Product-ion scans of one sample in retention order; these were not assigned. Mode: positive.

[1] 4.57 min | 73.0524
* 55.0547 → 1000
* 56.0499 → 971
* 56.9177 → 27
* 57.0340 → 380
* 57.0582 → 162
* 57.4492 → 27
* 58.0294 → 52
* 59.5219 → 50
* 60.2945 → 36
* 61.7839 → 28
* 67.0185 → 32

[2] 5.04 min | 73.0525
* 55.0547 → 489
* 56.0499 → 1000
* 57.0339 → 181
* 57.0577 → 129
* 58.0296 → 55
* 73.0524 → 66

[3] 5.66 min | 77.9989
* 52.0187 → 1000
* 55.0186 → 52
* 55.8502 → 27
* 57.0458 → 29
* 59.1182 → 27
* 61.0114 → 48
* 62.0189 → 31
* 63.9981 → 289
* 65.2162 → 36
* 72.9373 → 439

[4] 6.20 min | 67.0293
* 52.0186 → 6
* 67.0294 → 1000

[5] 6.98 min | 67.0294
* 66.0342 → 121
* 67.0294 → 1000

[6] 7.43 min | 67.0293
* 66.0341 → 120
* 67.0294 → 1000

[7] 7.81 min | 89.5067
* 55.9348 → 50
* 56.9652 → 50
* 57.9352 → 124
* 70.9420 → 32
* 71.9405 → 58
* 72.9373 → 1000
* 73.9377 → 27
* 74.9377 → 46
* 77.9988 → 145
* 78.9989 → 21
* 84.9457 → 141
* 87.0040 → 536
* 88.0042 → 775

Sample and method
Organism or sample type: Mus musculus
Acquired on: Q-Exactive
Preparation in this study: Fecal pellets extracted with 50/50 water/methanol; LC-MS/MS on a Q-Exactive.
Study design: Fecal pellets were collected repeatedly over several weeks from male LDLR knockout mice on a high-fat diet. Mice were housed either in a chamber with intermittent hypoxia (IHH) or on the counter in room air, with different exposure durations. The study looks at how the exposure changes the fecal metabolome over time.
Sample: cage: 4; dose: 8 weeks; extract: 50/50 water/methanol; latitude and longitude as deposited: 32.84 N, 117.26 W; treatment: room air control; setting: On counter; medium: high-fat diet; genotype: LDLR knockout; material: feces; time: collection 8
Dataset: Mouse Fecal Metabolites
